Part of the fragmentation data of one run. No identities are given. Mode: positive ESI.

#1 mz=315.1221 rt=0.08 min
S, over 50%: 149.060. M, 15 to 50%: 105.035. W, up to 15%: 150.063.

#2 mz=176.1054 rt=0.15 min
S, over 50%: 135.079, 176.106, 134.073. M, 15 to 50%: 88.022, 82.054, 94.054, 108.069. W, up to 15%: 134.062, 83.062, 150.057, 95.061, 161.084, 91.055, 153.092, 121.103, 119.087, 133.103.

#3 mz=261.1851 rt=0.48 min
S, over 50%: 261.184, 149.023. W, up to 15%: 116.054, 205.124, 135.954, 142.834.

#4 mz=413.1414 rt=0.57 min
S, over 50%: 413.142. M, 15 to 50%: 120.081, 166.086, 136.051. W, up to 15%: 282.149, 251.092, 246.125, 140.070, 169.099, 241.108, 250.085, 95.050, 282.087, 121.085, 341.006, 185.044, 184.075, 280.132, 173.014, 173.093, 152.885.

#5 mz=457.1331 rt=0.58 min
S, over 50%: 457.131. W, up to 15%: 140.068, 120.081, 166.086, 241.108, 317.088, 383.728, 282.184, 229.042, 237.029, 134.946, 79.016, 75.078.

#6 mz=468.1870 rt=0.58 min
S, over 50%: 120.081, 166.086. W, up to 15%: 121.084, 167.092, 157.052.

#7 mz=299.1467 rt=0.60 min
S, over 50%: 299.145. W, up to 15%: 169.049, 167.073, 152.059, 85.030, 120.082, 181.052, 151.041, 173.014, 166.088, 137.061, 201.046, 83.051, 191.024, 281.139, 125.061, 99.045, 95.051, 166.075, 81.071, 97.030, 116.072.

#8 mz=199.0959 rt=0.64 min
S, over 50%: 95.050, 199.095, 135.080, 139.075, 181.086, 99.044, 155.070, 154.088, 137.060, 93.070, 109.065, 111.081. M, 15 to 50%: 128.951, 163.075, 97.065, 153.091, 141.055, 121.065, 146.961, 81.071, 123.045, 107.086.

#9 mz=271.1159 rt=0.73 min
S, over 50%: 271.119, 247.027. M, 15 to 50%: 231.031, 229.016, 213.021, 177.067, 239.089, 249.043, 167.070, 201.024, 81.071. W, up to 15%: 227.004, 95.050, 200.016, 97.066, 201.982, 85.030, 84.961, 99.046, 253.107, 215.061, 95.087.

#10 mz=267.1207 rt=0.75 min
S, over 50%: 267.125. M, 15 to 50%: 167.070. W, up to 15%: 209.078, 136.062, 123.082, 81.071, 95.051, 95.087, 245.014, 244.889, 109.066, 85.030, 203.003, 121.066, 99.045, 97.030, 209.118, 83.050, 249.026, 145.103, 97.066, 87.045.

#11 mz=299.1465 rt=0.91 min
S, over 50%: 299.145. W, up to 15%: 203.025, 221.035, 99.045, 87.045, 281.139, 89.061, 255.056, 241.108, 151.040, 90.056, 183.115, 185.013, 109.066, 191.024, 281.107, 97.029, 95.050, 81.071, 215.059, 133.087, 125.097.

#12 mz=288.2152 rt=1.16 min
S, over 50%: 230.081, 288.211, 271.118, 182.154, 212.071, 189.126. M, 15 to 50%: 184.172, 127.041, 135.046, 261.058, 123.046, 90.978, 151.077, 183.160, 139.040, 95.050, 99.045, 143.119, 228.162, 103.040, 114.104. W, up to 15%: 81.071.

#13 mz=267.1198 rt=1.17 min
S, over 50%: 267.120. W, up to 15%: 209.079, 244.889, 99.045, 109.066, 123.082, 81.071, 95.087, 99.081, 166.087, 249.152, 162.093, 136.063, 251.129, 251.094, 135.081, 107.087, 125.061, 93.071, 245.013, 111.082, 249.076.

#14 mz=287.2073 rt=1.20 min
S, over 50%: 287.207, 182.154. M, 15 to 50%: 230.081, 271.123, 184.169, 212.070, 228.163, 189.129, 114.104, 270.185, 130.099, 99.045. W, up to 15%: 127.040, 123.045, 215.061, 81.071, 241.076, 109.066, 141.092, 139.040, 171.115, 143.119.

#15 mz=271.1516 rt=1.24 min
S, over 50%: 271.156. M, 15 to 50%: 114.092. W, up to 15%: 243.057, 95.050, 84.961, 99.045, 253.108, 107.087, 147.046, 95.087, 192.913, 225.045, 187.029, 109.029, 109.066, 227.177, 237.113, 153.092, 248.904, 240.234, 125.060, 109.102.

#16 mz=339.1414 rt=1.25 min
S, over 50%: 339.141. M, 15 to 50%: 181.083, 184.170. W, up to 15%: 208.111, 323.150, 321.136, 185.174, 196.173, 190.100, 277.234, 93.922.

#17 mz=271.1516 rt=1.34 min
S, over 50%: 227.179, 100.114. M, 15 to 50%: 95.051, 123.082, 99.046, 147.046, 243.057, 123.045, 84.961, 109.066, 248.903, 225.046, 111.082, 137.061, 125.061, 192.913, 81.071. W, up to 15%: 151.077, 153.092, 105.071, 213.115, 155.072.

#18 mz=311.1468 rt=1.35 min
S, over 50%: 151.039. W, up to 15%: 295.086, 91.056, 149.025, 81.035, 169.051, 295.156, 99.045, 89.061, 293.113, 97.029.

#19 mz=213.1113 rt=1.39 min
S, over 50%: 169.086, 195.101, 151.075, 213.110. M, 15 to 50%: 177.091, 107.086, 153.091, 149.096, 109.065, 123.081, 131.085, 135.080. W, up to 15%: 196.105, 170.089, 121.101, 105.070, 95.049, 133.101, 81.070, 93.070, 111.081, 84.960.

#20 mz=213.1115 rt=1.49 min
S, over 50%: 213.110, 153.091, 195.101, 169.086, 151.075, 111.081, 109.065. M, 15 to 50%: 107.086, 149.096, 99.045, 95.050, 177.091, 123.080, 95.086, 135.080, 93.070, 167.070, 81.070, 84.960, 167.109, 88.077, 97.066.

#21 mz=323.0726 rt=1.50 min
S, over 50%: 185.045, 161.023. M, 15 to 50%: 307.157, 203.055, 85.029, 280.178, 87.045, 166.088, 131.083, 159.078. W, up to 15%: 99.045, 120.082, 127.040, 97.030, 149.098, 241.147, 86.061, 95.050, 223.136, 85.066, 97.066, 109.066.

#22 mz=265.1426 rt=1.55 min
S, over 50%: 175.075, 135.080, 247.132, 120.081, 203.106, 161.096, 159.117, 175.111, 187.112, 119.086, 165.091, 201.127. M, 15 to 50%: 95.050, 229.122, 105.070, 109.065, 159.080, 147.080, 121.065, 93.070, 173.096, 131.085.

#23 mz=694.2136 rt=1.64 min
S, over 50%: 139.039. M, 15 to 50%: 283.060, 301.070, 287.055, 439.102, 421.091, 299.055. W, up to 15%: 591.149, 259.060, 163.039, 140.042, 179.034, 245.044, 271.060, 123.046, 269.049, 422.102, 440.114, 284.068, 302.078, 255.069, 288.063.

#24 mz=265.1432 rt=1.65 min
S, over 50%: 265.147, 175.075, 135.080, 203.106, 247.133, 187.112, 165.091, 161.096, 119.086. M, 15 to 50%: 175.111, 201.127, 159.117, 95.050, 147.080, 121.065, 229.122, 109.065, 105.070, 159.080, 145.101, 111.044, 173.096.

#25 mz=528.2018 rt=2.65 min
S, over 50%: 181.049. W, up to 15%: 182.053, 199.060, 325.091, 343.102, 155.070.

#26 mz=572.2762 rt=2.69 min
S, over 50%: 167.070. M, 15 to 50%: 193.086, 181.050. W, up to 15%: 405.190, 163.075, 168.076, 181.089, 355.160, 177.091, 211.097, 387.181, 137.061, 85.029, 151.041, 406.194, 205.089, 161.062, 194.089, 151.075.

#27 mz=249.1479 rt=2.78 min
S, over 50%: 249.151. M, 15 to 50%: 191.106, 133.101, 189.127, 123.081, 231.137, 99.044, 109.065, 93.070, 145.101, 135.080, 125.096, 159.080, 107.086, 233.153, 149.096, 131.086, 111.081, 95.087, 189.091, 175.112, 85.065.

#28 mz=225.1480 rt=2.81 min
S, over 50%: 207.138, 225.146. M, 15 to 50%: 99.044, 137.096, 149.096, 123.081, 109.101, 167.107, 208.141. W, up to 15%: 189.127, 107.086, 121.101, 125.096, 151.112, 109.065, 119.086, 93.070, 133.101, 165.127, 95.086, 189.091, 81.070.

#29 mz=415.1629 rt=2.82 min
S, over 50%: 245.069, 263.080. M, 15 to 50%: 415.163, 227.059. W, up to 15%: 246.073, 264.083, 167.070, 259.060, 123.044, 228.062.

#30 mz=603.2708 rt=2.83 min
S, over 50%: 415.164, 245.069, 263.080. M, 15 to 50%: 416.167. W, up to 15%: 227.058, 246.073, 264.084, 417.169.

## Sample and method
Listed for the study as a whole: Homo sapiens, environmental samples
Instrument: Orbitrap (Q-Exactive)
Preparation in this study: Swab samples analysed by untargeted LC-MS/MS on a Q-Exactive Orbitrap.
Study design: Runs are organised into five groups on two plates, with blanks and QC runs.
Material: swab
MassIVE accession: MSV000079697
